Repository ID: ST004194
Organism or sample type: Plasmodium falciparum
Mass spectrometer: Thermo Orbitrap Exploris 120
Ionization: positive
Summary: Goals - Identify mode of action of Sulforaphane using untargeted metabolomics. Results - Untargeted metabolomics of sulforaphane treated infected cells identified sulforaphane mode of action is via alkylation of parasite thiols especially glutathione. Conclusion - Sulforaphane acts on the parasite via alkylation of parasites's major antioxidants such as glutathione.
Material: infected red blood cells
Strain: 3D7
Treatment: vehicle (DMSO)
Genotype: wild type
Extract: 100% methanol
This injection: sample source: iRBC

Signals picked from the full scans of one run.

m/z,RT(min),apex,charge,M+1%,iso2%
147.084,11.41,5.1e5,-,-,-
268.086,11.41,4.0e5,-,-,-
441.184,11.41,3.8e5,-,-,-
212.086,11.41,3.4e5,-,-,-
147.066,11.41,3.3e5,-,-,-
321.134,11.41,3.3e5,-,-,-
147.064,11.41,3.3e5,-,-,-
147.088,11.41,3.2e5,-,-,-
171.076,11.41,3.0e5,-,-,-
355.223,11.41,2.8e5,-,-,-
259.165,11.41,2.7e5,-,-,-
719.058,11.41,2.6e5,-,-,-
790.624,11.41,2.6e5,-,-,-
227.183,11.41,2.5e5,-,-,-
801.684,11.41,2.4e5,-,-,-
195.003,11.41,2.4e5,-,-,-
229.088,11.43,1.1e6,-,-,-
173.021,11.43,8.9e5,-,-,-
212.103,11.43,3.5e5,-,-,-
198.124,11.43,3.3e5,-,-,-
759.573,11.43,3.2e5,-,-,-
246.091,11.43,2.8e5,-,-,-
446.154,11.44,5.3e5,-,-,-
517.182,11.44,3.6e5,-,-,-
410.158,11.44,2.6e5,-,-,-
608.089,11.46,8.6e5,-,-,-
293.146,11.46,5.2e5,-,-,-
343.296,11.46,3.3e5,-,-,-
808.585,11.46,2.4e5,-,-,-
297.242,11.46,2.3e5,-,-,-
144.066,11.46,2.3e5,-,-,-
148.073,11.47,1.9e6,-,-,-
184.069,11.47,1.1e6,-,-,-
75.613,11.47,1.1e6,-,-,-
535.164,11.47,8.9e5,-,-,-
146.092,11.47,4.9e5,-,-,-
439.186,11.47,2.7e5,-,-,-
763.604,11.47,2.4e5,-,-,-
508.110,11.47,2.3e5,-,-,-
352.124,11.47,2.3e5,-,-,-
147.073,11.49,1.7e6,-,-,-
169.058,11.49,1.4e6,-,-,-
147.081,11.49,1.1e6,-,-,-
272.172,11.49,6.2e5,-,-,-
474.202,11.49,4.8e5,-,-,-
499.181,11.49,3.9e5,-,-,-
299.258,11.49,2.6e5,-,-,-
147.093,11.49,2.3e5,-,-,-
398.325,11.50,1.6e6,-,-,-
325.043,11.50,9.2e5,1,16,-
147.086,11.50,4.7e5,-,-,-
213.123,11.50,4.3e5,-,-,-
519.303,11.50,3.4e5,-,-,-
472.357,11.50,3.0e5,-,-,-
476.143,11.50,2.9e5,-,-,-
373.245,11.50,2.8e5,-,-,-
246.110,11.52,4.5e5,-,-,-
391.182,11.52,4.1e5,-,-,-
276.119,11.52,3.7e5,-,-,-
292.249,11.52,3.0e5,-,-,-
191.040,11.52,2.6e5,-,-,-
458.081,11.52,2.3e5,-,-,-
255.134,11.54,7.3e5,-,-,-
762.246,11.54,4.8e5,1,71,-
171.100,11.54,4.5e5,-,-,-
245.120,11.54,4.4e5,-,-,-
190.107,11.54,2.6e5,-,-,-
247.117,11.55,4.5e5,-,-,-
375.239,11.55,2.6e5,-,-,-
566.428,11.55,2.4e5,-,-,-
149.083,11.55,2.4e5,-,-,-
239.139,11.57,1.1e6,-,-,-
263.053,11.57,1.0e6,-,-,-
341.193,11.57,1.0e6,-,-,-
398.827,11.57,7.4e5,-,-,-
116.034,11.57,3.2e5,-,-,-
419.208,11.57,2.8e5,-,-,-
212.101,11.58,4.0e5,-,-,-
145.097,11.58,4.0e5,-,-,-
784.585,11.58,3.5e5,-,-,-
229.182,11.58,3.3e5,-,-,-
288.119,11.58,3.0e5,-,-,-
347.025,11.58,2.4e5,-,-,-
211.084,11.58,2.3e5,-,-,-
88.039,11.60,6.4e5,-,-,-
651.146,11.60,5.2e5,1,49,-
285.035,11.60,4.1e5,-,-,-
257.149,11.60,3.9e5,-,-,-
418.205,11.61,1.5e6,-,-,-
340.245,11.61,6.0e5,2,45,-
340.270,11.61,5.9e5,-,-,-
194.085,11.61,5.2e5,-,-,-
398.215,11.61,4.4e5,-,-,-
227.168,11.61,3.4e5,-,-,-
161.092,11.61,2.4e5,-,-,-
349.054,11.63,1.5e6,1,16,-
146.081,11.63,3.2e5,-,-,-
80.049,11.63,3.1e5,-,-,-
243.026,11.63,2.4e5,-,-,-
457.169,11.64,6.8e5,-,-,-
